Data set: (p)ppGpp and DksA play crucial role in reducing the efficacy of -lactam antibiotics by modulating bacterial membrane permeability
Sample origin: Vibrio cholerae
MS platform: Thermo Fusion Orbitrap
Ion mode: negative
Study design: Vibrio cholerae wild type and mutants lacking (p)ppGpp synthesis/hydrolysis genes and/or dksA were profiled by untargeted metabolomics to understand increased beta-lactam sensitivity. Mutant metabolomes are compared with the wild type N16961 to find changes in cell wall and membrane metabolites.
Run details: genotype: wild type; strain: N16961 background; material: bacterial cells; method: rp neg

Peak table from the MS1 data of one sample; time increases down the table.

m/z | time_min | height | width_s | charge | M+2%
228.9634 | 6.16 | 4.2e3 | 94 | - | -
243.9470 | 6.16 | 4.1e3 | 44 | - | -
162.9398 | 6.16 | 4.0e3 | 41 | - | -
250.8842 | 6.16 | 3.4e3 | 14 | - | -
112.9991 | 6.19 | 1.7e4 | 78 | - | -
176.9603 | 6.19 | 4.5e3 | 12 | - | -
606.6554 | 6.19 | 4.2e3 | 21 | - | -
154.9327 | 6.19 | 4.0e3 | 48 | - | -
139.0399 | 6.19 | 3.7e3 | 34 | - | -
246.9654 | 6.19 | 3.0e3 | 14 | - | -
130.9440 | 6.22 | 2.5e4 | 154 | - | -
214.0333 | 6.22 | 2.2e4 | 7 | - | -
165.0192 | 6.22 | 1.9e4 | 16 | - | -
265.0307 | 6.22 | 8.0e3 | 7 | - | -
333.0183 | 6.22 | 5.7e3 | 7 | - | -
203.9367 | 6.22 | 4.7e3 | 43 | - | -
393.8940 | 6.22 | 4.2e3 | 39 | - | -
240.9110 | 6.22 | 4.1e3 | 71 | - | -
424.8184 | 6.22 | 3.4e3 | 32 | - | -
257.9550 | 6.22 | 3.4e3 | 30 | - | -
192.9326 | 6.22 | 3.3e3 | 21 | - | -
403.5560 | 6.25 | 4.5e3 | 14 | - | -
304.9092 | 6.25 | 3.5e3 | 76 | - | -
223.9630 | 6.25 | 3.2e3 | 19 | - | -
121.0293 | 6.28 | 2.7e4 | 333 | - | -
91.0115 | 6.28 | 1.3e4 | 23 | - | -
192.9934 | 6.28 | 9.9e3 | 113 | - | -
114.9897 | 6.28 | 8.5e3 | 82 | - | -
91.2350 | 6.28 | 7.6e3 | 30 | - | -
90.7729 | 6.28 | 7.4e3 | 41 | - | -
136.8617 | 6.28 | 4.6e3 | 51 | - | -
201.0768 | 6.28 | 4.5e3 | 43 | - | -
356.9202 | 6.28 | 3.0e3 | 23 | - | -
193.9519 | 6.28 | 2.3e3 | 14 | - | -
175.0611 | 6.31 | 2.5e4 | 5 | - | -
320.8865 | 6.31 | 1.0e4 | 168 | - | -
76.9878 | 6.31 | 4.6e3 | 90 | - | -
222.9503 | 6.31 | 3.4e3 | 27 | - | -
271.8350 | 6.31 | 2.9e3 | 23 | - | -
213.9151 | 6.31 | 2.9e3 | 9 | - | -
365.8837 | 6.34 | 4.2e3 | 18 | - | -
204.9245 | 6.34 | 2.8e3 | 16 | - | -
195.8551 | 6.34 | 2.8e3 | 16 | - | -
289.8857 | 6.37 | 4.0e3 | 60 | - | -
161.8424 | 6.37 | 3.5e3 | 21 | - | -
508.8768 | 6.37 | 3.2e3 | 18 | - | -
140.9860 | 6.39 | 1.3e4 | 255 | - | -
330.8994 | 6.39 | 4.1e3 | 37 | - | -
289.9343 | 6.39 | 3.9e3 | 14 | - | -
131.9442 | 6.39 | 3.8e3 | 11 | - | -
237.9304 | 6.39 | 3.7e3 | 7 | - | -
498.9160 | 6.39 | 3.3e3 | 19 | - | -
164.0352 | 6.39 | 3.2e3 | 37 | - | -
146.9826 | 6.39 | 2.8e3 | 11 | - | -
171.0073 | 6.39 | 2.3e3 | 9 | - | -
112.0038 | 6.42 | 4.4e3 | 44 | - | -
310.8577 | 6.42 | 4.2e3 | 62 | - | -
227.9670 | 6.42 | 3.9e3 | 50 | - | -
168.9489 | 6.45 | 4.6e3 | 25 | - | -
192.9589 | 6.45 | 4.2e3 | 16 | - | -
349.9123 | 6.45 | 3.3e3 | 18 | - | -
134.8945 | 6.45 | 3.0e3 | 28 | - | -
663.3036 | 6.48 | 2.0e4 | 5 | - | -
262.9120 | 6.48 | 2.7e3 | 21 | - | -
155.0712 | 6.51 | 4.7e3 | 32 | - | -
507.8759 | 6.51 | 4.4e3 | 64 | - | -
91.0139 | 6.54 | 1.4e4 | 11 | - | -
333.8651 | 6.54 | 4.6e3 | 46 | - | -
163.8973 | 6.54 | 4.5e3 | 51 | - | -
174.8289 | 6.54 | 3.7e3 | 16 | - | -
304.9093 | 6.54 | 3.6e3 | 12 | - | -
114.0195 | 6.57 | 5.7e3 | 60 | - | -
298.8876 | 6.57 | 3.8e3 | 12 | - | -
666.8418 | 6.57 | 3.4e3 | 37 | - | -
377.0056 | 6.57 | 3.0e3 | 9 | - | -
412.8991 | 6.57 | 2.7e3 | 16 | - | -
179.9810 | 6.57 | 2.6e3 | 11 | - | -
523.0852 | 6.60 | 3.1e4 | 5 | - | -
284.9248 | 6.60 | 4.7e3 | 62 | - | -
386.8595 | 6.60 | 4.3e3 | 78 | - | -
147.9397 | 6.60 | 4.0e3 | 39 | - | -
232.9350 | 6.60 | 3.3e3 | 43 | - | -
242.9760 | 6.60 | 2.6e3 | 16 | - | -
96.9694 | 6.63 | 2.7e4 | 110 | - | -
332.1617 | 6.63 | 9.7e3 | 7 | - | -
237.9304 | 6.63 | 3.6e3 | 27 | - | -
233.0046 | 6.63 | 3.4e3 | 37 | - | -
150.9467 | 6.63 | 3.4e3 | 14 | - | -
92.0097 | 6.63 | 3.2e3 | 16 | - | -
141.0185 | 6.63 | 3.2e3 | 14 | - | -
299.0161 | 6.63 | 3.0e3 | 11 | - | -
617.2258 | 6.63 | 2.9e3 | 42 | - | -
473.8517 | 6.63 | 2.8e3 | 9 | - | -
125.0242 | 6.63 | 2.7e3 | 12 | - | -
91.0141 | 6.66 | 2.0e4 | 46 | - | -
453.0822 | 6.66 | 1.0e4 | 7 | - | -
197.8522 | 6.66 | 4.2e3 | 133 | - | -
472.8341 | 6.66 | 4.1e3 | 35 | - | -
361.8725 | 6.66 | 3.8e3 | 28 | - | -
541.8395 | 6.66 | 3.5e3 | 34 | - | -
88.0120 | 6.66 | 3.3e3 | 44 | - | -
163.0400 | 6.69 | 2.8e4 | 14 | - | -
199.0976 | 6.69 | 4.7e3 | 113 | - | -
111.0086 | 6.69 | 4.4e3 | 41 | - | -
204.9246 | 6.69 | 4.3e3 | 30 | - | -
374.8334 | 6.69 | 4.0e3 | 28 | - | -
219.8627 | 6.69 | 3.9e3 | 14 | - | -
224.9215 | 6.69 | 3.4e3 | 25 | - | -
303.8963 | 6.69 | 2.5e3 | 16 | - | -
114.9896 | 6.72 | 6.6e3 | 11 | - | -
203.8863 | 6.72 | 3.8e3 | 12 | - | -
554.8909 | 6.72 | 3.0e3 | 23 | - | -
172.0978 | 6.72 | 2.6e3 | 12 | - | -
159.0662 | 6.75 | 3.1e4 | 11 | - | -
85.0293 | 6.75 | 4.3e3 | 80 | - | -
315.8777 | 6.75 | 3.8e3 | 39 | - | -
453.8677 | 6.75 | 3.7e3 | 46 | - | -
130.0589 | 6.75 | 3.1e3 | 19 | - | -
230.9559 | 6.78 | 2.4e4 | 241 | - | -
548.8734 | 6.78 | 2.6e3 | 16 | - | -
141.0556 | 6.81 | 2.5e4 | 28 | - | -
201.9061 | 6.81 | 3.7e3 | 21 | - | -
507.8761 | 6.84 | 5.9e3 | 21 | - | -
198.9227 | 6.84 | 3.9e3 | 21 | - | -
306.9242 | 6.84 | 3.4e3 | 21 | - | -
146.9434 | 6.84 | 2.9e3 | 14 | - | -
324.8811 | 6.84 | 2.8e3 | 16 | - | -
152.9967 | 6.84 | 2.8e3 | 12 | - | -
383.8653 | 6.84 | 2.8e3 | 7 | - | -
173.5501 | 6.87 | 6.5e3 | 19 | - | -
486.9035 | 6.87 | 4.2e3 | 12 | - | -
133.0141 | 6.87 | 4.1e3 | 32 | - | -
159.9862 | 6.87 | 3.4e3 | 25 | - | -
428.8716 | 6.87 | 3.1e3 | 16 | - | -
344.1829 | 6.90 | 8.7e3 | 14 | - | -
511.8531 | 6.90 | 4.6e3 | 136 | - | -
225.9267 | 6.90 | 3.8e3 | 42 | - | -
615.8440 | 6.90 | 3.8e3 | 28 | - | -
198.9364 | 6.90 | 3.4e3 | 23 | - | -
146.9828 | 6.93 | 4.5e3 | 28 | - | -
229.9373 | 6.93 | 4.2e3 | 35 | - | -
135.0311 | 6.93 | 3.8e3 | 28 | - | -
424.9115 | 6.93 | 3.7e3 | 18 | - | -
151.0399 | 6.93 | 3.6e3 | 23 | - | -
473.8514 | 6.93 | 3.0e3 | 11 | - | -
257.0492 | 6.93 | 2.7e3 | 7 | - | -
413.2045 | 6.96 | 5.8e3 | 9 | - | -
464.8788 | 6.96 | 5.3e3 | 35 | - | -
267.0099 | 6.96 | 5.2e3 | 25 | - | -
214.9534 | 6.96 | 4.0e3 | 27 | - | -
460.8561 | 6.96 | 3.4e3 | 55 | - | -
276.9240 | 6.96 | 3.2e3 | 44 | - | -
147.9400 | 6.96 | 3.0e3 | 44 | - | -
128.9594 | 6.99 | 3.0e4 | 250 | - | -
213.0769 | 6.99 | 6.9e3 | 11 | - | -
90.7731 | 6.99 | 5.6e3 | 14 | - | -
588.8249 | 6.99 | 5.1e3 | 60 | - | -
304.9094 | 6.99 | 3.7e3 | 16 | - | -
324.9082 | 6.99 | 3.2e3 | 53 | - | -
443.8311 | 6.99 | 3.1e3 | 12 | - | -
132.8677 | 7.01 | 3.1e4 | 9 | - | -
90.9925 | 7.01 | 1.7e4 | 18 | - | -
174.8287 | 7.01 | 5.7e3 | 23 | - | -
317.8925 | 7.01 | 5.2e3 | 48 | - | -
162.9398 | 7.01 | 3.6e3 | 25 | - | -
115.0147 | 7.01 | 2.8e3 | 14 | - | -
667.8591 | 7.01 | 2.8e3 | 19 | - | -
297.9008 | 7.01 | 2.7e3 | 12 | - | -
422.1573 | 7.04 | 1.7e4 | 7 | - | -
154.0144 | 7.04 | 1.1e4 | 32 | - | -
155.0712 | 7.04 | 5.7e3 | 43 | - | -
375.8439 | 7.04 | 4.3e3 | 16 | - | -
447.9186 | 7.04 | 4.1e3 | 25 | - | -
537.8277 | 7.04 | 3.5e3 | 16 | - | -
112.0038 | 7.04 | 3.2e3 | 11 | - | -
281.8639 | 7.04 | 2.6e3 | 18 | - | -
165.0192 | 7.07 | 2.3e4 | 12 | - | -
136.8629 | 7.07 | 8.6e3 | 14 | - | -
184.9159 | 7.07 | 5.2e3 | 39 | - | -
192.9589 | 7.07 | 4.4e3 | 21 | - | -
508.8767 | 7.07 | 4.3e3 | 39 | - | -
184.9503 | 7.07 | 3.8e3 | 55 | - | -
150.9468 | 7.07 | 3.4e3 | 11 | - | -
666.8416 | 7.07 | 3.4e3 | 14 | - | -
195.8552 | 7.07 | 3.3e3 | 21 | - | -
417.8999 | 7.07 | 2.7e3 | 14 | - | -
212.9792 | 7.10 | 1.4e4 | 73 | - | -
536.8847 | 7.10 | 4.4e3 | 23 | - | -
73.0293 | 7.10 | 4.2e3 | 32 | - | -
139.0035 | 7.10 | 3.5e3 | 16 | - | -
416.8469 | 7.10 | 3.1e3 | 16 | - | -
265.8775 | 7.10 | 2.9e3 | 16 | - | -
158.0822 | 7.13 | 1.5e4 | 73 | - | -
88.0038 | 7.13 | 1.3e4 | 436 | - | -
280.9385 | 7.13 | 8.1e3 | 101 | - | -
126.9791 | 7.13 | 5.6e3 | 81 | - | -
330.2037 | 7.13 | 5.0e3 | 11 | - | -
274.0158 | 7.13 | 4.2e3 | 27 | - | -
146.9875 | 7.13 | 3.8e3 | 50 | - | -
158.0458 | 7.13 | 3.3e3 | 23 | - | -
496.8587 | 7.13 | 2.5e3 | 16 | - | -
112.9991 | 7.16 | 1.6e4 | 28 | - | -
90.9955 | 7.16 | 1.2e4 | 35 | - | -
91.0147 | 7.16 | 1.2e4 | 23 | - | -
177.9569 | 7.16 | 1.0e4 | 273 | - | -
201.8892 | 7.16 | 5.3e3 | 133 | - | -
249.9049 | 7.16 | 4.1e3 | 53 | - | -
408.8871 | 7.16 | 3.9e3 | 55 | - | -
265.0107 | 7.16 | 3.6e3 | 14 | - | -
595.8595 | 7.16 | 3.1e3 | 16 | - | -
232.9446 | 7.16 | 2.9e3 | 12 | - | -
207.0121 | 7.19 | 2.9e4 | 11 | - | -
168.9893 | 7.19 | 2.5e4 | 99 | - | -
219.9516 | 7.19 | 6.0e3 | 184 | - | -
200.9196 | 7.19 | 3.7e3 | 18 | - | -
292.9868 | 7.19 | 3.2e3 | 14 | - | -
448.1680 | 7.22 | 1.6e4 | 7 | - | -
438.8739 | 7.22 | 4.3e3 | 12 | - | -
173.1182 | 7.22 | 4.2e3 | 156 | - | -
134.8945 | 7.22 | 3.9e3 | 12 | - | -
245.9844 | 7.22 | 3.4e3 | 12 | - | -
444.2467 | 7.25 | 3.3e4 | 5 | - | -
90.7729 | 7.25 | 6.7e3 | 34 | - | -
359.1956 | 7.25 | 5.1e3 | 7 | - | -
181.9765 | 7.25 | 4.6e3 | 92 | - | -
199.0588 | 7.28 | 9.4e3 | 7 | - | -
114.9896 | 7.28 | 7.5e3 | 27 | - | -
215.0925 | 7.28 | 5.4e3 | 19 | - | -
174.8287 | 7.28 | 5.1e3 | 14 | - | -
428.8718 | 7.28 | 4.4e3 | 12 | - | -
617.2237 | 7.28 | 3.0e3 | 16 | - | -
395.8942 | 7.28 | 2.9e3 | 14 | - | -
793.3264 | 7.31 | 8.8e3 | 7 | - | -
222.9837 | 7.31 | 5.3e3 | 28 | - | -
163.8972 | 7.31 | 3.9e3 | 9 | - | -
204.9246 | 7.31 | 3.2e3 | 14 | - | -
112.9990 | 7.34 | 1.7e4 | 121 | - | -
167.0349 | 7.34 | 1.2e4 | 11 | - | -
588.8250 | 7.34 | 5.7e3 | 21 | - | -
458.8687 | 7.34 | 4.5e3 | 14 | - | -
143.9353 | 7.34 | 4.1e3 | 16 | - | -
218.9634 | 7.34 | 3.1e3 | 18 | - | -
154.9924 | 7.34 | 2.9e3 | 11 | - | -
152.9784 | 7.37 | 1.9e4 | 191 | - | -
136.8630 | 7.37 | 8.3e3 | 64 | - | -
210.9497 | 7.37 | 4.3e3 | 19 | - | -
392.8687 | 7.37 | 3.9e3 | 23 | - | -
473.8516 | 7.37 | 3.7e3 | 12 | - | -
201.9061 | 7.37 | 3.3e3 | 23 | - | -
589.8424 | 7.37 | 3.3e3 | 14 | - | -
276.9240 | 7.37 | 3.2e3 | 11 | - | -
187.0612 | 7.40 | 6.9e3 | 9 | - | -
507.8759 | 7.40 | 4.2e3 | 14 | - | -
203.8862 | 7.40 | 3.9e3 | 16 | - | -
156.9295 | 7.40 | 3.3e3 | 11 | - | -
248.8872 | 7.43 | 1.0e4 | 223 | - | -
176.9603 | 7.43 | 5.3e3 | 90 | - | -
145.9416 | 7.43 | 4.9e3 | 44 | - | -
234.9836 | 7.43 | 4.1e3 | 27 | - | -
186.1135 | 7.46 | 2.5e4 | 5 | - | -
143.0712 | 7.46 | 1.2e4 | 330 | - | -
343.8937 | 7.46 | 1.0e4 | 269 | - | -
469.8401 | 7.46 | 5.2e3 | 81 | - | -
595.8596 | 7.46 | 4.6e3 | 30 | - | -
417.8998 | 7.46 | 4.2e3 | 32 | - | -
124.0403 | 7.46 | 3.4e3 | 7 | - | -
644.8515 | 7.46 | 3.3e3 | 14 | - | -
462.8786 | 7.49 | 1.6e4 | 207 | - | -
224.9089 | 7.49 | 4.2e3 | 35 | - | -
333.8651 | 7.49 | 4.0e3 | 21 | - | -
237.0357 | 7.49 | 4.0e3 | 28 | - | -
111.0086 | 7.49 | 3.9e3 | 12 | - | -
150.9468 | 7.49 | 3.8e3 | 11 | - | -
162.9398 | 7.49 | 3.2e3 | 12 | - | -
349.9123 | 7.52 | 4.7e3 | 60 | - | -
169.0505 | 7.52 | 4.6e3 | 12 | - | -
307.8562 | 7.55 | 6.0e3 | 14 | - | -
408.8872 | 7.55 | 5.2e3 | 23 | - | -
369.0190 | 7.55 | 4.0e3 | 7 | - | -
485.8873 | 7.55 | 3.9e3 | 21 | - | -
354.9095 | 7.55 | 3.1e3 | 21 | - | -
148.9701 | 7.58 | 1.8e4 | 253 | - | -
191.0137 | 7.58 | 1.2e4 | 80 | - | -
178.9489 | 7.58 | 8.0e3 | 216 | - | -
179.0349 | 7.58 | 8.0e3 | 30 | - | -
566.9032 | 7.58 | 4.2e3 | 21 | - | -
536.8844 | 7.58 | 4.1e3 | 14 | - | -
381.8682 | 7.58 | 3.9e3 | 12 | - | -
188.9980 | 7.61 | 1.1e4 | 90 | - | -
412.8990 | 7.61 | 5.4e3 | 66 | - | -
187.9343 | 7.61 | 4.8e3 | 32 | - | -
141.0192 | 7.61 | 4.1e3 | 12 | - | -
148.0614 | 7.61 | 3.7e3 | 28 | - | -
537.8274 | 7.61 | 3.1e3 | 12 | - | -
91.0141 | 7.63 | 1.9e4 | 30 | - | -
229.1559 | 7.63 | 1.5e4 | 7 | - | -
598.8539 | 7.63 | 8.1e3 | 106 | - | -
76.9878 | 7.63 | 6.3e3 | 43 | - | -
160.8436 | 7.63 | 4.7e3 | 60 | - | -
200.9979 | 7.63 | 4.6e3 | 74 | - | -
159.9818 | 7.63 | 4.3e3 | 27 | - | -
215.0138 | 7.63 | 4.2e3 | 14 | - | -
166.9243 | 7.66 | 1.2e4 | 174 | - | -
91.0126 | 7.66 | 9.5e3 | 69 | - | -
264.9918 | 7.66 | 6.8e3 | 30 | - | -
243.9471 | 7.66 | 5.2e3 | 62 | - | -
447.9187 | 7.66 | 5.1e3 | 19 | - | -
327.8594 | 7.66 | 4.3e3 | 32 | - | -
374.8335 | 7.66 | 3.6e3 | 27 | - | -
114.0195 | 7.66 | 3.4e3 | 14 | - | -
90.9954 | 7.69 | 1.3e4 | 58 | - | -
456.8616 | 7.69 | 8.3e3 | 129 | - | -
192.9589 | 7.69 | 3.9e3 | 32 | - | -
656.8855 | 7.69 | 3.8e3 | 50 | - | -
123.0279 | 7.69 | 3.1e3 | 21 | - | -
228.9941 | 7.72 | 1.6e4 | 53 | - | -
245.9844 | 7.72 | 7.7e3 | 44 | - | -
290.9712 | 7.72 | 7.2e3 | 34 | - | -
227.9668 | 7.72 | 5.7e3 | 64 | - | -
146.9874 | 7.72 | 5.6e3 | 34 | - | -
150.9987 | 7.72 | 5.4e3 | 51 | - | -
353.8961 | 7.72 | 4.2e3 | 21 | - | -
201.8893 | 7.72 | 3.4e3 | 12 | - | -
182.9886 | 7.75 | 3.4e4 | 66 | - | -
144.0454 | 7.75 | 3.3e4 | 7 | - | -
90.9929 | 7.75 | 1.8e4 | 9 | - | -
358.1986 | 7.75 | 1.5e4 | 14 | - | -
285.0006 | 7.75 | 9.5e3 | 66 | - | -
233.0017 | 7.75 | 8.7e3 | 25 | - | -
174.8290 | 7.75 | 5.6e3 | 58 | - | -
615.8440 | 7.75 | 4.9e3 | 37 | - | -
219.0306 | 7.78 | 1.2e4 | 11 | - | -
233.1548 | 7.78 | 1.1e4 | 199 | - | -
277.9907 | 7.78 | 6.1e3 | 21 | - | -
169.0869 | 7.78 | 4.6e3 | 19 | - | -
640.8395 | 7.78 | 4.1e3 | 16 | - | -
355.0037 | 7.78 | 3.5e3 | 37 | - | -
138.0195 | 7.81 | 3.3e4 | 9 | - | -
265.0105 | 7.81 | 5.5e3 | 25 | - | -
461.8816 | 7.81 | 5.0e3 | 12 | - | -
589.8423 | 7.81 | 4.4e3 | 16 | - | -
385.9390 | 7.81 | 4.0e3 | 18 | - | -
281.0057 | 7.81 | 4.0e3 | 41 | - | -
157.0869 | 7.84 | 1.0e4 | 57 | - | -
388.8741 | 7.84 | 7.3e3 | 154 | - | -
432.8654 | 7.84 | 5.0e3 | 48 | - | -
178.9937 | 7.84 | 4.9e3 | 69 | - | -
444.8912 | 7.84 | 4.8e3 | 35 | - | -
261.0002 | 7.84 | 4.6e3 | 16 | - | -
315.8777 | 7.84 | 4.5e3 | 43 | - | -
279.8667 | 7.84 | 4.2e3 | 41 | - | -
372.2142 | 7.87 | 2.7e4 | 9 | - | -
196.9843 | 7.87 | 1.3e4 | 51 | - | -
159.1025 | 7.87 | 6.1e3 | 252 | - | -
229.0104 | 7.87 | 5.9e3 | 28 | - | -
447.9187 | 7.87 | 5.5e3 | 21 | - | -
554.8903 | 7.87 | 4.1e3 | 9 | - | -
90.9929 | 7.90 | 2.4e4 | 16 | - | -
127.0763 | 7.90 | 1.1e4 | 9 | - | -
325.9883 | 7.90 | 6.0e3 | 23 | - | -
181.9765 | 7.90 | 5.6e3 | 16 | - | -
666.8416 | 7.90 | 5.0e3 | 39 | - | -
214.9534 | 7.90 | 4.7e3 | 51 | - | -
204.9245 | 7.90 | 3.9e3 | 11 | - | -
252.9743 | 7.90 | 3.8e3 | 21 | - | -
199.0000 | 7.93 | 1.8e4 | 27 | - | -
91.0115 | 7.93 | 1.3e4 | 113 | - | -
401.8525 | 7.93 | 8.1e3 | 188 | - | -
592.8367 | 7.93 | 7.6e3 | 80 | - | -
260.0046 | 7.93 | 7.2e3 | 57 | - | -
222.9836 | 7.93 | 5.0e3 | 32 | - | -
344.9114 | 7.93 | 4.5e3 | 37 | - | -
147.9700 | 7.93 | 3.6e3 | 14 | - | -
145.0505 | 7.96 | 1.3e4 | 78 | - | -
269.0056 | 7.96 | 9.8e3 | 76 | - | -
332.9221 | 7.96 | 8.4e3 | 82 | - | -
168.0301 | 7.96 | 8.3e3 | 14 | - | -
386.8594 | 7.96 | 6.2e3 | 25 | - | -
269.1033 | 7.99 | 1.9e4 | 9 | - | -
530.8662 | 7.99 | 1.2e4 | 170 | - | -
521.8549 | 7.99 | 8.2e3 | 46 | - | -
121.9439 | 8.02 | 2.8e4 | 268 | - | -
223.0200 | 8.02 | 2.1e4 | 34 | - | -
146.9614 | 8.02 | 1.9e4 | 43 | - | -
292.0064 | 8.02 | 1.2e4 | 69 | - | -
254.9899 | 8.02 | 1.0e4 | 78 | - | -
227.0926 | 8.02 | 8.1e3 | 14 | - | -
224.9992 | 8.02 | 7.8e3 | 90 | - | -
372.9943 | 8.02 | 6.4e3 | 35 | - | -
244.9716 | 8.02 | 5.3e3 | 73 | - | -
172.8320 | 8.02 | 4.9e3 | 142 | - | -
252.9942 | 8.02 | 4.2e3 | 35 | - | -
154.9741 | 8.05 | 3.2e4 | 159 | - | -
230.9875 | 8.05 | 1.5e4 | 16 | - | -
299.0162 | 8.05 | 6.7e3 | 64 | - | -
302.8993 | 8.05 | 5.7e3 | 136 | - | -
236.9993 | 8.05 | 5.2e3 | 60 | - | -
146.9828 | 8.05 | 4.4e3 | 30 | - | -
152.9968 | 8.08 | 1.9e4 | 12 | - | -
216.9930 | 8.08 | 1.9e4 | 14 | - | -
